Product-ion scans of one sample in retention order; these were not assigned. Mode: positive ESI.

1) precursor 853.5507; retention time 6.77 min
strong (>30%): 851.4421 853.5505
medium (5-30%): 849.5951
weak (<5%): 87.0445 89.0583 103.0390 133.1014 161.1375 491.3148 495.3521 551.3353 611.3529 671.3787 672.3817 731.3915 732.4017 733.4463 791.4124 792.4384 795.5406 796.5467 849.5058 850.0193 850.4997 850.6078 851.0158 851.1616 851.5321

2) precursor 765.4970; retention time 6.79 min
strong (>30%): 765.5010
medium (5-30%): 707.4955
weak (<5%): 89.0573 103.0402 133.0819 135.1200 177.1097 207.1287 383.2927 465.2983 466.2996 525.3225 549.3368 586.3457 645.3505 646.3646 705.3925 706.3953 707.4003 708.4967 709.4867 759.3431 761.5159 761.5673 762.5401 762.7784 763.4200 763.5444

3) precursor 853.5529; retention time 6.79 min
strong (>30%): 851.4429 853.5503
medium (5-30%): 551.3384 791.4255 795.5445 796.5526 849.6043 850.5931
weak (<5%): 89.0579 104.0420 129.0660 171.1154 197.1317 275.1973 409.3087 491.3032 495.3448 552.3436 611.3583 671.3749 672.3727 731.4053 732.3991 792.4144 849.5169 850.5157 850.6989 852.0322

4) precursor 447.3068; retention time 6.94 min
strong (>30%): 447.3089
medium (5-30%): 428.3528 444.3387 445.3368
weak (<5%): 83.0824 95.0821 123.0779 136.0718 147.1127 163.1132 170.0560 183.0931 186.1243 193.1239 209.1938 241.1242 243.1655 321.1731 325.2746 329.2391 331.1917 342.9175 346.3130 352.2008 404.3960 411.2950 412.3522 427.3450

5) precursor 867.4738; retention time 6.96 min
strong (>30%): 865.4929 867.4774
medium (5-30%): 131.0694 147.1176 505.3710 567.3720 568.3561 623.4016 627.3845 628.3857 685.4333 687.4111 747.4120 747.4518 805.4546 807.4559 808.4476 863.4753 864.4962
weak (<5%): 121.0928 185.1663 313.1489 327.2719 743.4455 745.4359 796.5255 803.4567 864.0365

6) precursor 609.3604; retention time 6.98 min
strong (>30%): 609.3600
medium (5-30%): 95.0836 133.0839 369.2698 429.3064 431.3929 489.3156 490.3128 547.3399 549.3415 550.3431 551.3488 606.3672 607.3890
weak (<5%): 113.0172 123.1177 135.1228 165.0876 166.0927 177.1054 189.1662 217.1979 293.9264 304.7189 488.3126 493.3475 515.2990 552.6793

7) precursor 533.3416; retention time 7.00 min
strong (>30%): 117.0900 175.1300 533.3361
medium (5-30%): 103.0401 133.0868 221.1339 233.1721 235.1193 291.2218 424.2425 531.3770
weak (<5%): 81.0688 102.0668 113.0669 131.0660 142.0582 146.0923 159.1363 179.1077 186.9384 265.1657 297.1662 308.2239 330.7276 475.3367 522.8550 531.3236 531.8387

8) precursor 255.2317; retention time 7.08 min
strong (>30%): 84.0856 86.0680 95.0674 95.0839 107.0855 116.1031 129.0885 143.1241 167.1407 237.1788 237.2202 255.2283
medium (5-30%): 85.0996 171.1410 238.2036 239.1536

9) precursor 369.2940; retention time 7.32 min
strong (>30%): 369.2977
medium (5-30%): 81.0676 133.0846 163.1475 173.1303 175.1575 181.0148 182.1193 185.1744 211.1042
weak (<5%): 115.0734 125.0210 142.0219 349.2784

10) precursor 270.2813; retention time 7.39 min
strong (>30%): 270.2811
medium (5-30%): 85.1007 99.1167 109.0990 137.1342 149.1281 155.1811 159.0059 230.1406 248.9634 251.1735

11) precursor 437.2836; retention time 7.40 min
strong (>30%): 98.9828 437.2866
medium (5-30%): 95.0883 116.9928 235.2409 377.2675 435.3127
weak (<5%): 107.0857 111.1116 117.0686 123.0418 123.1142 136.1231 195.1745 199.1523 217.8128 219.2098 239.1447 247.0461 322.2025 393.2438 435.2600

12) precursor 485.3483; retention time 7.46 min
strong (>30%): 485.3479
medium (5-30%): 133.0835 153.1266 181.0947 187.0774 311.1277 336.3293 336.3995 337.3323 363.2802 383.2898 406.3220 419.3774 427.3653 449.3284
weak (<5%): 162.0175 222.1804 481.2885

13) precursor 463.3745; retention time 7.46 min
strong (>30%): 165.0880 427.3571
medium (5-30%): 83.1164 89.0562 117.0935 131.0860 141.1592 144.0890 147.1141 151.0942 163.1084 190.0942 191.0969 202.0929 205.1150 217.1977 221.1423 221.9138 273.2052 298.0770 299.0547 303.1694 317.2465 330.2586 347.2913 405.2480 428.3540 429.3799

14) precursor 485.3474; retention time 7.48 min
strong (>30%): 485.3460
medium (5-30%): 108.0862 133.0891 137.1070 139.1490 153.0032 165.1659 427.3442 428.3429
weak (<5%): 79.0554 175.1363 202.1646 309.2251 337.3373 373.2461 442.3830 467.3483 479.7462 482.3915

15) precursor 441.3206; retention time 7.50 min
strong (>30%): 261.2590 441.3208
medium (5-30%): 84.0534 85.1014 95.0816 109.0982 149.1307 153.1289 179.1886 180.1072 191.1748 193.1967 215.1060 233.1101 256.2639 263.2326 321.2533 321.2857 336.3271 365.0504 379.2101 379.3247 407.3802 424.2850 425.3244 427.2977 439.2848 439.3509

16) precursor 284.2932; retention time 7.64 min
strong (>30%): 284.2904
medium (5-30%): 143.0998 145.0895 167.1833 226.8917 239.1234 242.2527 242.2814 265.2486

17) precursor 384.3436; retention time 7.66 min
strong (>30%): 338.3400
medium (5-30%): 83.0844 128.1046 135.1180 303.3044 321.3232 339.3457
weak (<5%): 81.0726 83.9373 97.1032 100.0744 111.0750 121.1055 123.1181 127.1074 163.1414 195.1687 207.2079 209.1818 217.2769 254.2012 269.0400 282.2963 296.2959 322.3193 338.3926 338.8426 339.1552

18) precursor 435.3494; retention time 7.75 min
strong (>30%): 98.9834
medium (5-30%): 116.9961 133.0980 267.1754
weak (<5%): 97.1048 107.0882 135.1174 145.0985 155.0937 177.1680 181.1209 198.9911 235.1508 258.0728 279.2330 281.7504 307.2025 321.2812 377.2629 416.3191 419.3606 433.2905

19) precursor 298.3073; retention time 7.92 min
strong (>30%): 256.2641 298.3105
weak (<5%): 88.0763 97.0624 97.0977 157.1220 177.1588 203.1227 214.2162 217.1403 237.2202 239.2429 254.2440 257.2611 262.2261 279.2433 283.1730

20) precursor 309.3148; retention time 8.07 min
strong (>30%): 309.3120
medium (5-30%): 109.0999 218.8725 239.2402 241.2349 270.2896 292.1892
weak (<5%): 81.0673 97.1033 191.0961 197.1367 200.9059 240.2541 275.1060

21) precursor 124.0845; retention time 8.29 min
strong (>30%): 124.0861
medium (5-30%): 108.0697

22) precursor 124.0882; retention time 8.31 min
strong (>30%): 124.0860
medium (5-30%): 83.0584

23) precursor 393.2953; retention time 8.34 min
strong (>30%): 149.0218
medium (5-30%): 113.1286 125.9615 167.0342 257.2052 279.1541 376.1329 389.1223 391.2981
weak (<5%): 150.0267 151.1450 189.1652 235.1528 265.2700 329.8043 377.3176

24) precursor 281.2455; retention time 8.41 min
strong (>30%): 95.0808 97.0660 97.0979 101.0612 123.1130 124.1226 141.1267 153.1303 208.8855 263.2371 263.2779 281.2415
medium (5-30%): 120.0838

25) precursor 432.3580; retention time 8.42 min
strong (>30%): 98.9829 191.1071 432.3597
medium (5-30%): 81.0595 116.9916 149.0567 164.0806 177.1078 189.0870 192.1114 197.0102 214.9871 429.3223 430.2817 430.3792
weak (<5%): 84.0830 123.0814 137.1334 145.9894 166.0359 166.0973 176.0808 179.0048 179.0974 194.0904 231.1408 327.2770 429.4250

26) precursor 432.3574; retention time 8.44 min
strong (>30%): 98.9835
medium (5-30%): 116.9954 177.1062 191.1041 192.1053 197.0146 228.9986 267.1615 414.3523 432.3558
weak (<5%): 85.1015 98.9468 123.1145 151.0741 164.0837 166.0927 178.9966 179.0694 180.0016 194.9918 199.0941 213.0120 227.1230 239.1448 267.0892 307.2224 429.3712 430.3760

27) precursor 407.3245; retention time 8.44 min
strong (>30%): 98.9831 405.3120
medium (5-30%): 85.0925 91.0213 133.0989 147.1187 179.0804 203.1775 207.1224 229.1948 255.1675 275.1810 284.2960 357.3457 377.3345 382.3138 405.1736 405.3740

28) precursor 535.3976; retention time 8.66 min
strong (>30%): 117.0899 175.1304 282.2781
medium (5-30%): 81.0303 115.0765 146.1124 147.1120 157.0987 157.1286 176.1376 186.1220 187.1278 224.0594 225.0388 234.1714 252.1989 253.1572 255.1618 273.6950 281.2928 285.0079 299.3124 302.2019 389.2468 407.3099 429.2722 447.2759 533.3784

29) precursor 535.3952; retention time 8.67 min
strong (>30%): 81.0298 117.0891 175.1319 186.1243 233.1682 282.2779 533.3719
medium (5-30%): 87.0422 101.0955 108.0851 109.0904 115.0731 133.0848 146.1098 195.1506 197.1958 198.9144 215.1486 244.1674 253.8459 263.1735 273.6938 283.2759 291.2153 299.3126 349.2658 371.1018 389.2467

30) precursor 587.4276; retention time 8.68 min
strong (>30%): 115.1101 117.0897 173.1525 175.1325
medium (5-30%): 77.0622 86.0545 101.0935 115.0728 117.0529 145.1274 150.0589 174.1560 191.8025 204.1540 205.1473 210.8144 231.2000 233.1694 233.1956 234.1788 251.1808 291.2136 349.2528 465.3456 541.3885 558.0205 577.7379
weak (<5%): 292.1978

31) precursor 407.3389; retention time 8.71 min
strong (>30%): 98.9820
medium (5-30%): 116.9969 123.1135 137.1294 145.0984 172.0824 207.2081 220.2166 240.0660 300.0437 360.7285 405.2343 405.3020
weak (<5%): 85.0984 100.9887 177.1612 255.1714 343.0104 357.3496

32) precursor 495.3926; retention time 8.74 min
strong (>30%): 98.9831
medium (5-30%): 267.1728 435.3547
weak (<5%): 85.1015 116.9820 116.9958 133.0828 156.9866 209.1857 220.0107 263.2724 268.1784 269.1742 283.1760 289.1569 421.3774 428.8481 455.3250 457.3223 458.3466 492.5522

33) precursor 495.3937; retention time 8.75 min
strong (>30%): 98.9829
medium (5-30%): 116.9901 149.1331 156.9854 267.1692 268.1747 435.3580 436.3479 457.3455 493.2338
weak (<5%): 97.0646 97.1003 100.9843 111.1166 119.0852 193.1568 195.1239 203.1383 214.1863 229.0372 270.2306 282.2603 283.1637 311.1761 314.7928 322.2744 379.2398 459.8223

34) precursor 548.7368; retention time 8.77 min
strong (>30%): 108.0852 117.0898 175.1330 233.1710
medium (5-30%): 87.0429 89.0569 108.9801 118.0913 119.0981 146.1107 166.1315 173.1583 177.1356 178.1391 198.9118 205.1535 262.1936 282.2789 291.2157 296.2525 349.2562 350.2612 480.3160 529.4105 531.4164 545.3856 545.9065 546.4773

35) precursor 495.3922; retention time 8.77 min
strong (>30%): 98.9827
medium (5-30%): 116.9919 267.1747 435.3563 436.3704 493.5403
weak (<5%): 105.0690 111.1085 116.8418 146.1118 177.1031 183.2069 268.1740 283.1736 285.1768 379.1957 386.3133 395.3916 433.3666 435.3981 437.3657 453.3716 457.3398 478.4899

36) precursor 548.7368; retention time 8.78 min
strong (>30%): 117.0901 175.1298
medium (5-30%): 85.0984 101.0954 115.0734 137.1033 146.0981 146.1164 157.1198 171.0751 176.1329 198.8997 204.1509 233.1736 234.1778 248.1294 267.2173 282.2773 291.2111 292.2182 408.3517 545.3847 546.3881
weak (<5%): 114.0917 163.1460 178.1311 295.2438 482.4199

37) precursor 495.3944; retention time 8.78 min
strong (>30%): 98.9827
medium (5-30%): 267.1700 435.3560
weak (<5%): 85.0942 87.0416 97.0999 111.1170 116.9953 131.0710 174.1155 365.3672 436.3491 437.3622 457.3532 493.2269

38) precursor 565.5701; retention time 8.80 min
strong (>30%): 282.2761 310.3086 565.5704
medium (5-30%): 99.0810 103.0733 117.0898 135.1153 147.1127 159.1200 163.1456 199.0976 229.1491 233.1730 281.2958 282.2012 283.2618 299.3035 309.3244 311.3168 322.2032 327.3349 349.2679 371.2275 429.2920 463.3551 554.8798 562.3251 563.3917

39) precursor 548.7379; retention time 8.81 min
strong (>30%): 117.0897 175.1328 233.1711
medium (5-30%): 99.0805 101.0940 108.0863 109.0975 114.0896 115.0714 133.0824 137.1028 146.1107 204.1505 234.1816 262.2032 291.2189 292.2229 349.2612 477.8373
weak (<5%): 97.1032 98.9867 118.0928 176.1319 224.1651 251.2005 303.7748 527.4989 545.8808

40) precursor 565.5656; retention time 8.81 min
strong (>30%): 282.2793 310.3097 311.3116 565.5723
medium (5-30%): 87.0420 117.0927 135.1193 136.1206 157.0665 175.1321 244.1606 248.2542 266.2670 281.2922 283.2794 299.3060 302.2112 309.3233 313.3202 327.3373 328.3387 331.2968 371.2257 380.2512 380.7474 478.5791 562.3293 563.3358

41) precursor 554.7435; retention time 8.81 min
strong (>30%): 117.0891 124.0885 175.1283
medium (5-30%): 77.0580 81.0311 87.0434 99.0793 101.0935 108.0834 115.0763 118.0898 137.1061 146.1118 176.1372 186.1228 204.1578 215.1440 233.1718 244.1713 256.7121 260.1898 291.7206 297.2594 349.2466 371.2373 465.3387 540.2816 551.6381

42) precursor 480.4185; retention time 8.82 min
strong (>30%): 98.9822
medium (5-30%): 87.0421 100.9841 116.9927 203.1332 267.1711 268.1790 407.1845 436.3585 437.3653
weak (<5%): 91.0657 135.1196 137.1304 139.1439 143.1051 183.1657 185.1335 240.1671 265.1828 271.1438 313.2733 322.6766 323.2818 328.1150 435.3614 446.3479 453.3837 477.4182

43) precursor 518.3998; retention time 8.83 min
strong (>30%): 84.0427 515.3538
medium (5-30%): 85.1008 87.0521 98.9807 111.1222 116.9959 129.0820 175.1141 241.0545 253.0368 267.1716 299.0596 329.3308 355.3269 403.2467 412.2631 437.3662 461.3564 469.3104 470.3083 476.0520 477.3780 479.3040 500.9633 503.3225 516.3461 516.4139

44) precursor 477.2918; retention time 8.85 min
strong (>30%): 98.9830
medium (5-30%): 116.9930 267.1694 435.3619 436.3647
weak (<5%): 253.0418 268.1732 309.1075 365.1727 421.2313

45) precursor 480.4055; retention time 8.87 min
strong (>30%): 98.9828
medium (5-30%): 87.0433 116.9957 121.0999 147.1203 267.1696 436.3601
weak (<5%): 86.1044 100.9904 145.0876 162.1324 165.0522 203.1275 213.1928 249.1652 253.0434 261.1649 268.1559 269.1775 324.9335 327.1158 363.2163 366.1700 380.3234 432.1532 435.3729 438.3731 478.4330

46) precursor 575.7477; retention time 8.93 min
strong (>30%): 117.0907
medium (5-30%): 81.0306 81.0687 135.0954 137.1093 138.1088 145.1023 175.1316 177.1113 186.1243 189.1269 215.1443 233.1763 241.0696 269.2332 279.1987 291.2188 314.2088 378.3380 389.3027 391.3516 405.3736 505.3331 523.3890 557.4484 559.4742 560.4532 573.3647

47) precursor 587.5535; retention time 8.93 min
strong (>30%): 587.5470
medium (5-30%): 117.0904 123.1110 145.1039 150.0639 175.1237 195.1732 204.1399 233.1706 267.1740 300.1418 315.2271 323.2293 365.3148 397.2653 415.2897 433.2410 475.9906 481.3584 557.9845 558.0274 566.5280 568.4636 569.5411 584.5189 585.4190 585.4652 586.0500

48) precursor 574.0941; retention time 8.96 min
strong (>30%): 117.0906 175.1309 215.1403 233.1746
medium (5-30%): 81.0301 99.0813 101.0940 111.0798 115.0740 116.1192 119.0842 145.0985 147.1130 175.0915 176.1362 186.1221 204.1490 206.1376 234.1775 246.9989 258.1963 291.2250 302.2112 331.2148 342.2952 349.2677 572.0168 572.3317

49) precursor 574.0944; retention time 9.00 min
strong (>30%): 81.0304 117.0893 175.1321 215.1427 233.1740
medium (5-30%): 97.0604 115.0741 118.0948 135.1027 137.1027 146.1112 157.0985 157.1240 177.1334 186.1220 204.1503 234.1772 244.1651 262.2010 270.7087 273.1895 291.2186 313.1902 331.2054 349.2610 378.2854 389.2563 429.2821

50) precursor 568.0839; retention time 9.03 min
strong (>30%): 282.2790 310.3105 565.5674 566.5703
medium (5-30%): 117.0893 175.1326 233.1736 281.2931 283.2819 299.3050 309.3251 311.3143 327.3359
weak (<5%): 99.0795 108.0853 115.0762 137.1039 146.1150 204.1530 284.2842 300.3072 312.3145 328.3376

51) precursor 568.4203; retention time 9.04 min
strong (>30%): 282.2783 310.3101 565.5670 566.5701
medium (5-30%): 117.0904 175.1319 233.1744 281.2949 283.2817 299.3040 309.3254 311.3130 327.3369
weak (<5%): 115.0740 146.1108 291.2149 300.3054

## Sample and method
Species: Homo sapiens
Acquired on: maXis impact HD
Study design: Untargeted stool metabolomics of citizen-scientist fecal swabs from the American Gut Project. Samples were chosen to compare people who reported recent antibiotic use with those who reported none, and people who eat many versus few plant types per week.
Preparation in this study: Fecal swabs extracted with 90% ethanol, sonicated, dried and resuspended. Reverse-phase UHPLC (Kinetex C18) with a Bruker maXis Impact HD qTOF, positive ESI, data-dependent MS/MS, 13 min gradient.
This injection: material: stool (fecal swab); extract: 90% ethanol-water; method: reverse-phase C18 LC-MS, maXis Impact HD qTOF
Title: American Gut Phase 1 - Metabolomics
